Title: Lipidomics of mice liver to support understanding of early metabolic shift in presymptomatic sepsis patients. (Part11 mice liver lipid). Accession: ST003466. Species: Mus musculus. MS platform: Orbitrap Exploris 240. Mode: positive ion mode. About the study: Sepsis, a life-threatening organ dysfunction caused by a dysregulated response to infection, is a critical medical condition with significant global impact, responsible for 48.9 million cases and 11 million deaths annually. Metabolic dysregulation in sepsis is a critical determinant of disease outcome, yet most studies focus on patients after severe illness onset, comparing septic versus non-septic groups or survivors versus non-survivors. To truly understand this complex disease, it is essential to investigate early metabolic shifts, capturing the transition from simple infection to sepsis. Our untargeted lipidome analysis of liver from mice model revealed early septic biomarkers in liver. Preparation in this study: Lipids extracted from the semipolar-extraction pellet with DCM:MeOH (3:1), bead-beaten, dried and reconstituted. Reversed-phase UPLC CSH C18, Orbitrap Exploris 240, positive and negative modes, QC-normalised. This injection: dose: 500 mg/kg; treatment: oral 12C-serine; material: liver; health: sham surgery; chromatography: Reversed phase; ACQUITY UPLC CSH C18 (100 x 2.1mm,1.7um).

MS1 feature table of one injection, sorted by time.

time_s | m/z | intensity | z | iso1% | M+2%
188 | 838.560 | 2.6e5 | 1 | 68 | -
188 | 785.548 | 2.5e5 | 1 | 44 | -
188 | 501.227 | 2.4e5 | 1 | 32 | -
188 | 654.332 | 2.3e5 | 1 | 51 | -
188 | 1037.827 | 2.3e5 | - | - | -
188 | 760.464 | 2.1e5 | - | - | -
188 | 718.501 | 2.1e5 | 1 | 47 | -
188 | 869.562 | 1.9e5 | 1 | 70 | -
188 | 804.489 | 1.8e5 | - | - | -
188 | 846.550 | 1.8e5 | - | - | -
188 | 788.544 | 1.8e5 | 1 | 75 | -
188 | 707.602 | 1.7e5 | - | - | -
188 | 859.539 | 1.7e5 | 1 | 52 | 76
188 | 725.611 | 1.6e5 | - | - | -
188 | 871.542 | 1.6e5 | 1 | 36 | -
188 | 614.484 | 1.5e5 | 1 | 36 | -
188 | 745.490 | 1.5e5 | - | - | -
188 | 857.496 | 1.5e5 | - | - | -
188 | 572.437 | 1.5e5 | - | - | -
188 | 461.241 | 1.5e5 | - | - | -
188 | 1020.698 | 1.4e5 | - | - | -
188 | 646.474 | 1.4e5 | - | - | -
188 | 1034.678 | 1.4e5 | 1 | 95 | -
188 | 543.192 | 1.3e5 | - | - | -
188 | 760.648 | 1.2e5 | - | - | -
188 | 790.556 | 1.2e5 | - | - | -
188 | 460.258 | 1.2e5 | - | - | -
188 | 820.500 | 1.2e5 | - | - | -
188 | 517.344 | 1.2e5 | - | - | -
188 | 584.473 | 1.1e5 | 1 | 50 | -
189 | 359.316 | 1.2e6 | 1 | 23 | -
189 | 202.078 | 6.7e5 | 1 | 15 | -
189 | 853.539 | 6.5e5 | 1 | 44 | 20
189 | 527.220 | 3.6e5 | - | - | -
189 | 768.651 | 3.5e5 | - | - | -
189 | 780.517 | 3.3e5 | 1 | 44 | -
189 | 762.569 | 3.2e5 | - | - | -
189 | 772.674 | 3.0e5 | - | - | -
189 | 376.342 | 2.2e5 | - | - | -
189 | 847.515 | 2.1e5 | - | - | -
189 | 1006.719 | 1.8e5 | 1 | 92 | 35
189 | 503.328 | 1.7e5 | - | - | -
189 | 518.369 | 1.3e5 | - | - | -
189 | 576.418 | 1.2e5 | - | - | -
189 | 665.530 | 1.2e5 | - | - | -
189 | 203.086 | 1.1e5 | - | - | -
190 | 784.685 | 5.6e5 | 1 | 42 | -
190 | 236.168 | 2.8e5 | - | - | -
190 | 579.244 | 2.3e5 | - | - | -
190 | 595.208 | 2.1e5 | - | - | -
190 | 814.559 | 1.2e5 | 1 | 62 | -
190 | 797.702 | 3.6e5 | - | - | -
190 | 503.224 | 1.5e5 | - | - | -
190 | 495.230 | 1.4e5 | - | - | -
190 | 710.395 | 1.3e5 | - | - | -
190 | 558.422 | 1.2e5 | - | - | -
191 | 480.405 | 2.4e5 | 1 | 30 | -
191 | 452.374 | 1.5e5 | - | - | -
191 | 424.342 | 1.4e5 | - | - | -
192 | 772.464 | 2.1e5 | 1 | 53 | 22
192 | 716.401 | 1.7e5 | 1 | 46 | -
193 | 379.282 | 1.5e5 | - | - | -
194 | 445.120 | 2.9e5 | 1 | 34 | 21
194 | 522.204 | 2.0e5 | 1 | 45 | 25
194 | 391.285 | 2.0e5 | 1 | 25 | -
194 | 464.374 | 1.5e5 | 1 | 27 | -
195 | 413.266 | 1.4e5 | - | - | -
196 | 512.448 | 1.3e5 | - | - | -
196 | 282.905 | 2.9e5 | - | - | -
196 | 643.485 | 1.2e5 | 3 | 69 | -
199 | 259.190 | 1.1e6 | 1 | 15 | -
199 | 409.271 | 8.1e5 | 1 | 24 | -
199 | 430.389 | 6.6e5 | 1 | 27 | -
199 | 241.180 | 2.3e5 | - | - | -
199 | 388.342 | 1.7e5 | - | - | -
199 | 263.237 | 1.2e5 | - | - | -
200 | 295.263 | 1.3e5 | - | - | -
201 | 588.447 | 4.6e5 | 1 | 41 | -
201 | 593.403 | 3.4e5 | 1 | 32 | -
202 | 644.511 | 1.8e5 | 1 | 45 | -
204 | 452.446 | 3.1e5 | 1 | 31 | -
205 | 340.285 | 1.7e5 | 2 | 47 | -
206 | 478.178 | 1.4e5 | - | - | -
206 | 878.610 | 1.5e5 | 1 | 57 | 18
206 | 682.180 | 1.1e5 | - | - | -
208 | 490.426 | 2.4e5 | 1 | 36 | -
208 | 788.550 | 1.8e5 | 1 | 45 | 17
210 | 512.468 | 1.8e5 | 1 | 26 | -
210 | 558.404 | 1.4e5 | 1 | 33 | -
210 | 361.366 | 1.1e5 | - | - | -
212 | 546.407 | 7.4e5 | 1 | 36 | 7
212 | 473.318 | 5.3e5 | 1 | 34 | -
212 | 518.375 | 2.2e5 | 1 | 38 | -
213 | 368.425 | 3.6e5 | 1 | 26 | -
214 | 555.362 | 2.4e5 | 1 | 35 | -
214 | 584.452 | 2.0e5 | 1 | 38 | -
214 | 538.145 | 5.9e5 | 1 | 49 | 37
214 | 521.118 | 5.0e5 | 1 | 46 | 35
218 | 362.298 | 1.1e6 | 2 | 50 | -
218 | 484.436 | 1.2e5 | 1 | 27 | -
219 | 562.402 | 3.7e5 | 1 | 39 | -
219 | 489.313 | 2.0e5 | 1 | 48 | -
219 | 534.371 | 1.5e5 | 1 | 28 | -
220 | 838.559 | 4.2e5 | 1 | 52 | -
220 | 518.376 | 1.0e6 | 1 | 33 | -
220 | 481.284 | 5.4e5 | 1 | 36 | -
220 | 497.258 | 2.8e5 | 1 | 28 | -
220 | 560.423 | 2.2e5 | 1 | 44 | -
220 | 546.407 | 2.1e5 | 1 | 37 | -
220 | 407.316 | 1.4e5 | - | - | -
220 | 720.540 | 1.1e5 | 3 | 153 | -
221 | 502.344 | 1.9e5 | 1 | 41 | -
221 | 403.240 | 1.1e5 | - | - | -
222 | 701.193 | 1.2e5 | 3 | 116 | -
222 | 533.280 | 1.1e5 | - | - | -
223 | 790.558 | 6.5e5 | 1 | 47 | 17
223 | 580.434 | 1.7e5 | 1 | 40 | -
223 | 759.569 | 1.5e5 | - | - | -
223 | 662.498 | 1.1e5 | - | - | -
223 | 712.536 | 1.1e5 | 1 | 41 | -
224 | 889.499 | 3.9e5 | 1 | 70 | -
224 | 867.517 | 3.5e5 | 1 | 51 | 20
224 | 774.564 | 3.0e5 | 1 | 51 | 19
224 | 385.274 | 2.5e5 | 1 | 29 | -
224 | 905.465 | 2.4e5 | 1 | 52 | -
224 | 696.542 | 1.9e5 | 1 | 52 | -
224 | 668.510 | 1.7e5 | - | - | -
224 | 911.480 | 1.3e5 | 1 | 51 | -
224 | 684.505 | 1.2e5 | 1 | 38 | -
224 | 739.887 | 1.2e5 | 1 | 55 | -
224 | 702.215 | 5.4e5 | 1 | 71 | 57
224 | 363.289 | 2.1e5 | 1 | 23 | -
224 | 849.511 | 1.3e5 | 1 | 50 | -
224 | 682.522 | 1.1e5 | 1 | 35 | -
225 | 555.362 | 2.1e5 | 1 | 36 | -
225 | 740.222 | 1.3e5 | - | - | -
228 | 816.573 | 1.7e5 | 1 | 53 | -
229 | 645.433 | 1.2e5 | - | - | -
230 | 572.422 | 7.0e5 | 1 | 38 | 11
230 | 499.334 | 4.0e5 | 1 | 33 | 8
230 | 354.409 | 3.6e5 | 1 | 29 | -
230 | 640.479 | 1.4e5 | 1 | 41 | -
230 | 544.392 | 2.8e5 | 1 | 39 | -
230 | 798.561 | 1.3e5 | 1 | 46 | -
231 | 814.559 | 4.5e5 | 1 | 48 | -
233 | 774.564 | 1.9e5 | - | - | -
233 | 759.903 | 1.1e5 | - | - | -
234 | 340.394 | 8.2e5 | 1 | 26 | -
235 | 338.342 | 1.2e6 | 1 | 26 | 3
235 | 860.544 | 3.0e5 | 1 | 55 | 16
235 | 360.324 | 1.4e5 | - | - | -
235 | 560.423 | 1.3e5 | 1 | 34 | -
239 | 886.559 | 1.7e5 | 1 | 53 | -
241 | 586.439 | 4.6e5 | 1 | 40 | 12
241 | 513.349 | 3.2e5 | 1 | 41 | -
241 | 558.404 | 1.3e5 | - | - | -
242 | 220.935 | 1.4e5 | - | - | -
242 | 572.421 | 1.1e5 | - | - | -
243 | 819.517 | 2.6e5 | 1 | 42 | -
243 | 841.499 | 2.1e5 | 1 | 62 | -
243 | 398.399 | 1.5e5 | - | - | -
243 | 857.465 | 1.1e5 | 1 | 61 | -
244 | 814.559 | 2.2e5 | 1 | 51 | -
245 | 606.476 | 4.2e5 | 1 | 30 | 9
246 | 312.326 | 4.4e5 | 1 | 20 | -
246 | 297.279 | 1.9e5 | 1 | 18 | -
249 | 596.223 | 1.7e5 | 1 | 55 | 38
250 | 1006.769 | 2.9e5 | 1 | 74 | 23
250 | 336.260 | 1.5e5 | 3 | 65 | -
254 | 606.476 | 1.1e5 | 1 | 39 | -
256 | 838.559 | 1.7e5 | 1 | 46 | -
256 | 812.543 | 1.3e5 | 1 | 49 | -
256 | 802.538 | 1.3e5 | 1 | 49 | -
259 | 886.559 | 1.7e5 | 1 | 59 | -
260 | 726.531 | 5.2e5 | 1 | 45 | 15
260 | 670.468 | 4.5e5 | 1 | 43 | 12
260 | 576.465 | 2.3e5 | 1 | 36 | -
260 | 698.498 | 2.1e5 | 1 | 43 | 16
260 | 822.564 | 2.0e5 | 1 | 51 | 25
263 | 612.163 | 2.2e5 | 1 | 54 | -
263 | 814.559 | 1.8e5 | - | - | -
264 | 503.887 | 5.0e5 | 2 | 60 | -
264 | 778.539 | 1.1e5 | 1 | 48 | -
264 | 1006.770 | 1.6e5 | 1 | 57 | 21
265 | 788.543 | 1.9e5 | 1 | 41 | 15
265 | 496.472 | 1.5e5 | 1 | 32 | -
265 | 792.574 | 1.1e5 | - | - | -
268 | 552.197 | 1.2e5 | 1 | 50 | -
268 | 288.922 | 2.6e5 | - | - | -
268 | 798.263 | 1.3e5 | - | - | -
268 | 774.564 | 1.3e5 | 1 | 53 | -
269 | 422.399 | 6.6e5 | 1 | 25 | -
269 | 842.579 | 2.6e5 | - | - | -
270 | 843.600 | 8.9e5 | 1 | 56 | 19
270 | 857.615 | 6.2e5 | 1 | 65 | 23
270 | 620.492 | 3.5e5 | 1 | 43 | -
270 | 806.508 | 2.3e5 | 1 | 57 | -
270 | 828.565 | 2.0e5 | - | - | -
270 | 815.568 | 1.5e5 | - | - | -
270 | 576.465 | 1.4e5 | - | - | -
270 | 778.916 | 1.3e5 | - | - | -
270 | 827.566 | 1.3e5 | - | - | -
270 | 226.891 | 1.1e5 | - | - | -
270 | 798.601 | 1.2e5 | - | - | -
271 | 852.554 | 2.7e5 | 1 | 62 | 23
272 | 751.619 | 9.1e5 | 1 | 49 | 14
272 | 376.313 | 8.5e5 | 2 | 48 | -
272 | 412.306 | 1.4e5 | 2 | 45 | -
273 | 612.163 | 3.4e5 | 1 | 62 | 36
273 | 823.605 | 2.8e5 | 1 | 52 | 14
274 | 778.539 | 4.5e5 | 1 | 51 | 11
275 | 658.439 | 3.3e5 | 1 | 43 | 14
275 | 585.349 | 1.7e5 | 1 | 44 | -
276 | 802.538 | 1.7e5 | 1 | 49 | -
278 | 620.492 | 1.3e5 | 1 | 35 | -
280 | 900.559 | 2.0e5 | 1 | 51 | 17
282 | 814.559 | 3.2e5 | 1 | 50 | 15
285 | 776.232 | 3.5e5 | 1 | 70 | 63
285 | 612.484 | 1.1e5 | 1 | 41 | -
286 | 740.548 | 1.1e5 | 1 | 48 | -
287 | 698.499 | 7.2e5 | 1 | 47 | 14
287 | 712.515 | 4.1e5 | 1 | 48 | 20
287 | 653.441 | 3.6e5 | 1 | 53 | 11
287 | 350.892 | 2.2e5 | - | - | -
287 | 837.292 | 1.1e5 | - | - | -
288 | 778.538 | 1.1e6 | 1 | 50 | 13
288 | 876.562 | 2.1e5 | 1 | 60 | -
288 | 620.492 | 1.6e5 | 1 | 39 | -
290 | 838.559 | 9.8e5 | 1 | 51 | 21
290 | 798.562 | 1.7e5 | 1 | 54 | -
290 | 821.534 | 1.4e5 | 1 | 56 | -
290 | 843.515 | 1.4e5 | 1 | 57 | -
291 | 376.313 | 4.5e5 | 2 | 56 | -
291 | 818.590 | 1.4e5 | 1 | 65 | -
292 | 751.620 | 8.2e5 | 1 | 49 | 15
293 | 608.464 | 1.5e5 | 1 | 26 | -
295 | 842.590 | 1.3e5 | 1 | 51 | 27
296 | 752.546 | 1.9e5 | 1 | 57 | -
297 | 696.483 | 1.8e5 | 1 | 44 | -
298 | 645.476 | 3.2e5 | 2 | 80 | -
298 | 430.653 | 1.9e5 | 3 | 67 | -
299 | 728.523 | 2.1e5 | 1 | 49 | -
299 | 716.521 | 1.7e5 | 1 | 46 | 20
301 | 816.554 | 1.2e5 | 1 | 56 | -
301 | 878.569 | 1.1e6 | 1 | 58 | 19
301 | 786.507 | 6.8e5 | 1 | 51 | 13
303 | 826.536 | 2.0e5 | 1 | 50 | -
304 | 854.569 | 1.5e5 | 1 | 57 | -
304 | 675.543 | 1.1e5 | 1 | 35 | -
305 | 429.373 | 6.3e5 | 1 | 32 | 11
305 | 470.369 | 2.0e5 | 1 | 22 | -
305 | 875.652 | 1.5e5 | 1 | 26 | -
305 | 469.365 | 3.7e5 | - | - | -
305 | 448.391 | 1.7e5 | 1 | 37 | -
306 | 590.481 | 3.0e5 | 1 | 37 | -
306 | 736.491 | 2.5e5 | 1 | 46 | 14
307 | 814.559 | 1.3e5 | 1 | 67 | -
310 | 900.559 | 4.9e5 | 1 | 50 | 25
311 | 788.544 | 6.0e5 | 1 | 49 | -
311 | 599.364 | 1.1e5 | 1 | 56 | -
311 | 599.504 | 1.1e5 | 1 | 41 | -
311 | 672.454 | 1.8e5 | 1 | 55 | -
311 | 771.518 | 1.4e5 | - | - | -
313 | 678.533 | 2.0e5 | 1 | 51 | -
313 | 650.470 | 1.4e5 | - | - | -
313 | 743.540 | 1.1e5 | - | - | -
313 | 675.758 | 1.4e5 | - | - | -
313 | 627.423 | 1.2e5 | 1 | 46 | -
313 | 651.473 | 1.1e5 | - | - | -
314 | 864.506 | 2.2e5 | 1 | 48 | -
314 | 895.000 | 1.4e5 | - | - | -
314 | 418.880 | 1.2e5 | - | - | -
315 | 802.535 | 6.7e5 | 1 | 50 | -
315 | 705.029 | 1.3e5 | - | - | -
315 | 932.493 | 1.1e5 | 1 | 62 | -
315 | 742.539 | 1.3e5 | - | - | -
316 | 645.475 | 1.8e5 | 2 | 74 | -
317 | 634.507 | 1.9e5 | 1 | 34 | -
317 | 766.538 | 1.8e5 | 1 | 54 | -
319 | 701.559 | 3.1e5 | 1 | 48 | -
319 | 728.865 | 1.2e5 | - | - | -
319 | 462.147 | 6.6e5 | 1 | 38 | 22
319 | 445.120 | 3.8e5 | 1 | 43 | 20
319 | 830.494 | 3.0e5 | 1 | 57 | -
319 | 836.522 | 2.3e5 | 1 | 56 | -
319 | 926.575 | 2.0e5 | 1 | 52 | -
319 | 773.533 | 1.5e5 | - | - | -
319 | 690.521 | 1.4e5 | - | - | -
319 | 909.551 | 1.1e5 | - | - | -
320 | 790.558 | 4.3e5 | 1 | 47 | 63
320 | 888.507 | 2.6e5 | 1 | 47 | -
320 | 203.086 | 2.1e5 | - | - | -
320 | 382.316 | 1.5e5 | - | - | -
320 | 421.754 | 1.4e5 | - | - | -
320 | 543.842 | 1.3e5 | - | - | -
320 | 842.510 | 2.2e5 | 1 | 34 | -
320 | 690.269 | 1.8e5 | - | - | -
320 | 892.537 | 1.6e5 | 1 | 48 | 79
320 | 846.460 | 1.6e5 | 1 | 71 | -
320 | 914.682 | 1.2e5 | - | - | -
320 | 762.889 | 1.1e5 | - | - | -
321 | 426.431 | 1.9e5 | - | - | -
321 | 956.494 | 1.5e5 | 1 | 71 | -
321 | 938.521 | 1.4e5 | 1 | 48 | -
321 | 914.013 | 1.3e5 | 3 | 118 | -
321 | 426.343 | 1.3e5 | - | - | -
321 | 894.665 | 1.1e5 | - | - | -
322 | 662.496 | 1.5e5 | - | - | -
322 | 587.366 | 1.1e5 | - | - | -
323 | 705.029 | 1.2e5 | - | - | -
323 | 762.507 | 1.1e6 | 1 | 51 | 13
323 | 690.771 | 1.2e5 | - | - | -
324 | 704.522 | 5.7e5 | 1 | 44 | 15
324 | 684.454 | 4.5e5 | 1 | 38 | -
324 | 611.365 | 1.9e5 | - | - | -
324 | 612.371 | 1.3e5 | - | - | -
324 | 656.425 | 1.3e5 | - | - | -
324 | 214.918 | 2.4e5 | - | - | -
326 | 834.528 | 2.8e5 | 1 | 57 | -
327 | 449.360 | 1.2e5 | 1 | 43 | -
328 | 427.378 | 2.1e5 | 1 | 27 | -
328 | 472.436 | 1.4e5 | 1 | 38 | -
328 | 419.315 | 1.4e5 | - | - | -
328 | 500.467 | 1.6e5 | 1 | 40 | -
329 | 837.621 | 2.6e5 | 1 | 48 | -
329 | 880.584 | 2.6e5 | 1 | 47 | 16
329 | 630.546 | 2.3e5 | 1 | 49 | -
330 | 736.492 | 3.0e5 | 1 | 48 | -
330 | 557.457 | 2.6e5 | 1 | 48 | -
330 | 776.520 | 1.4e5 | 1 | 35 | -
330 | 881.515 | 1.0e6 | 1 | 46 | 13
330 | 599.504 | 9.2e5 | 1 | 40 | 12
330 | 897.481 | 5.3e5 | 1 | 51 | 20
330 | 903.497 | 2.6e5 | - | - | -
330 | 965.466 | 2.6e5 | 1 | 40 | 22
332 | 517.903 | 6.4e5 | 2 | 66 | -
334 | 1034.798 | 1.7e5 | 1 | 78 | -
334 | 731.202 | 1.2e5 | - | - | -
336 | 768.554 | 5.9e5 | 1 | 55 | 19
336 | 650.469 | 1.2e5 | - | - | -
338 | 528.411 | 1.4e5 | - | - | -
338 | 790.538 | 1.2e5 | - | - | -
338 | 434.762 | 2.6e5 | - | - | -
338 | 982.508 | 2.5e5 | - | - | -
338 | 765.056 | 2.0e5 | - | - | -
338 | 432.280 | 1.6e5 | - | - | -
338 | 738.372 | 1.4e5 | - | - | -
339 | 1014.525 | 1.9e5 | - | - | -
339 | 929.511 | 1.7e5 | - | - | -
339 | 748.379 | 1.2e5 | - | - | -
340 | 907.532 | 8.4e5 | 1 | 50 | 20
340 | 371.240 | 5.0e5 | - | - | -
340 | 808.577 | 4.5e5 | - | - | -
340 | 914.522 | 4.5e5 | 1 | 64 | -
340 | 228.105 | 2.2e5 | - | - | -
340 | 828.550 | 1.9e5 | - | - | -
340 | 710.395 | 1.9e5 | - | - | -
340 | 387.214 | 1.5e5 | - | - | -
340 | 868.525 | 1.1e6 | 1 | 59 | 55
340 | 625.520 | 8.9e5 | 1 | 39 | 15
340 | 928.590 | 2.9e5 | - | - | -
340 | 806.494 | 2.6e5 | - | - | -
340 | 920.540 | 2.5e5 | - | - | -
340 | 888.623 | 2.3e5 | - | - | -
340 | 394.316 | 2.2e5 | - | - | -
340 | 991.481 | 2.2e5 | - | - | -
340 | 822.460 | 2.1e5 | - | - | -
340 | 207.645 | 1.9e5 | - | - | -
340 | 986.532 | 1.9e5 | - | - | -
340 | 227.448 | 1.7e5 | - | - | -
340 | 719.289 | 1.7e5 | - | - | -
340 | 953.041 | 1.6e5 | - | - | -
340 | 804.497 | 1.5e5 | - | - | -
340 | 388.254 | 1.5e5 | - | - | -
340 | 476.306 | 1.5e5 | - | - | -
341 | 698.499 | 5.9e5 | 1 | 40 | -
341 | 923.498 | 5.2e5 | 1 | 61 | -
341 | 774.563 | 3.5e5 | - | - | -
341 | 800.457 | 2.7e5 | - | - | -
341 | 236.168 | 2.7e5 | - | - | -
341 | 835.591 | 2.3e5 | - | - | -
341 | 904.492 | 1.9e5 | - | - | -
341 | 223.064 | 1.8e5 | - | - | -
341 | 283.175 | 1.7e5 | - | - | -
341 | 227.451 | 1.6e5 | - | - | -
341 | 726.530 | 1.5e5 | - | - | -
341 | 499.740 | 1.2e5 | - | - | -
342 | 818.510 | 9.5e5 | 1 | 55 | 42
342 | 203.086 | 6.4e5 | - | - | -
342 | 835.533 | 6.4e5 | 1 | 65 | -
342 | 723.865 | 2.5e5 | - | - | -
342 | 304.300 | 2.0e5 | - | - | -
342 | 854.477 | 1.5e5 | - | - | -
342 | 812.523 | 1.1e6 | 1 | 49 | -
342 | 742.538 | 6.4e5 | 1 | 53 | -
342 | 575.503 | 5.0e5 | 1 | 41 | -
342 | 857.514 | 3.2e5 | 1 | 53 | -
342 | 792.552 | 2.8e5 | - | - | -
342 | 704.779 | 2.1e5 | - | - | -
342 | 245.100 | 1.8e5 | - | - | -
